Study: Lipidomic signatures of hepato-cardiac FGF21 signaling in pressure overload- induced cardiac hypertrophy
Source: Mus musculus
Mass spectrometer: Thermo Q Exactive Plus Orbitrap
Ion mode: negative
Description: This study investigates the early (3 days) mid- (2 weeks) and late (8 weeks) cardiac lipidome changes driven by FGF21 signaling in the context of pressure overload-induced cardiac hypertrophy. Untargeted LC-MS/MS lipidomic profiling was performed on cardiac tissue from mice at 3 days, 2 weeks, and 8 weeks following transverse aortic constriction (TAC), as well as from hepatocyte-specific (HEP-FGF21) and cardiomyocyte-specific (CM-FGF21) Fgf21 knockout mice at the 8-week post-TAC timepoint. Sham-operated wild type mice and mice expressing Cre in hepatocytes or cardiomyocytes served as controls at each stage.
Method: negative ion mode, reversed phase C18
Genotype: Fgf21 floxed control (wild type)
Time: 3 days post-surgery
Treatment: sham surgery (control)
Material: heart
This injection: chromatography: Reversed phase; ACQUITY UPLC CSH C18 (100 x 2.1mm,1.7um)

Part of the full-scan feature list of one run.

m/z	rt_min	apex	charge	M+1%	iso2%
435.028	9.19	6.6e4	-	-	-
909.459	9.20	2.4e5	1	57	-
405.017	9.20	1.3e5	-	-	-
1087.740	9.20	8.2e4	-	-	-
467.034	9.20	8.0e4	-	-	-
238.995	9.20	7.3e4	-	-	-
315.008	9.20	6.4e4	-	-	-
250.995	9.21	1.2e5	-	-	-
229.009	9.21	9.8e4	-	-	-
289.012	9.21	8.6e4	-	-	-
864.613	9.21	8.6e4	-	-	-
367.021	9.21	7.0e4	-	-	-
224.995	9.21	6.9e4	-	-	-
575.016	9.21	6.3e4	-	-	-
581.024	9.21	6.2e4	-	-	-
152.996	9.22	1.1e5	-	-	-
200.118	9.22	9.7e4	-	-	-
212.997	9.22	9.1e4	-	-	-
559.022	9.22	6.9e4	-	-	-
623.034	9.22	6.6e4	-	-	-
235.000	9.23	9.1e4	-	-	-
1088.743	9.23	6.3e4	-	-	-
212.910	9.25	9.7e4	-	-	-
415.002	9.25	7.7e4	-	-	-
451.003	9.25	7.0e4	-	-	-
607.059	9.25	6.8e4	-	-	-
195.007	9.25	6.7e4	-	-	-
705.039	9.25	6.4e4	-	-	-
377.025	9.25	6.2e4	-	-	-
941.473	9.26	1.3e5	-	-	-
197.002	9.26	1.1e5	-	-	-
267.006	9.26	9.8e4	-	-	-
154.991	9.26	7.6e4	-	-	-
575.053	9.26	7.1e4	-	-	-
865.616	9.26	6.7e4	-	-	-
481.013	9.26	6.9e4	-	-	-
1003.522	9.27	1.4e5	-	-	-
1002.523	9.27	9.7e4	-	-	-
559.041	9.27	9.6e4	-	-	-
583.040	9.27	8.9e4	-	-	-
245.004	9.27	8.4e4	-	-	-
593.044	9.28	8.3e4	-	-	-
631.042	9.28	8.2e4	-	-	-
521.044	9.28	7.2e4	-	-	-
531.010	9.28	6.8e4	-	-	-
403.022	9.28	6.4e4	-	-	-
705.057	9.28	6.3e4	-	-	-
968.570	9.29	1.3e5	1	67	-
212.997	9.29	9.7e4	-	-	-
541.051	9.29	7.5e4	-	-	-
409.013	9.29	7.3e4	-	-	-
933.431	9.29	7.2e4	-	-	-
347.015	9.29	7.0e4	-	-	-
651.048	9.29	6.9e4	-	-	-
455.014	9.29	6.3e4	-	-	-
767.545	9.30	1.2e5	-	-	-
579.028	9.30	1.0e5	-	-	-
595.023	9.30	8.3e4	-	-	-
844.564	9.30	7.5e4	-	-	-
169.086	9.30	6.5e4	-	-	-
709.033	9.30	6.4e4	-	-	-
413.026	9.31	8.5e4	-	-	-
597.019	9.31	8.2e4	-	-	-
523.023	9.31	7.9e4	-	-	-
744.537	9.31	6.4e4	-	-	-
808.551	9.32	1.6e5	-	-	-
365.025	9.32	1.1e5	-	-	-
786.548	9.32	9.6e4	-	-	-
427.041	9.32	8.3e4	-	-	-
471.009	9.32	8.2e4	-	-	-
825.459	9.32	7.8e4	-	-	-
657.057	9.32	7.1e4	-	-	-
266.990	9.32	6.9e4	-	-	-
248.999	9.32	6.8e4	-	-	-
862.561	9.33	1.7e5	-	-	-
152.996	9.33	1.1e5	-	-	-
495.029	9.33	9.9e4	-	-	-
507.029	9.33	9.7e4	-	-	-
220.887	9.33	9.5e4	-	-	-
299.016	9.33	8.3e4	-	-	-
371.016	9.33	7.3e4	-	-	-
635.054	9.33	7.2e4	-	-	-
199.001	9.33	7.2e4	-	-	-
575.035	9.33	6.7e4	-	-	-
675.031	9.33	6.5e4	-	-	-
527.035	9.33	6.4e4	-	-	-
789.816	9.34	9.8e4	-	-	-
862.596	9.34	8.7e4	-	-	-
796.575	9.34	7.1e4	-	-	-
922.581	9.34	7.0e4	-	-	-
477.038	9.35	1.2e5	-	-	-
171.019	9.35	7.0e4	-	-	-
327.233	9.36	9.2e4	-	-	-
419.257	9.36	8.0e4	-	-	-
933.431	9.37	1.4e5	-	-	-
479.034	9.37	1.2e5	-	-	-
411.011	9.37	9.0e4	-	-	-
585.020	9.37	7.7e4	-	-	-
937.434	9.37	7.2e4	-	-	-
621.075	9.37	6.5e4	-	-	-
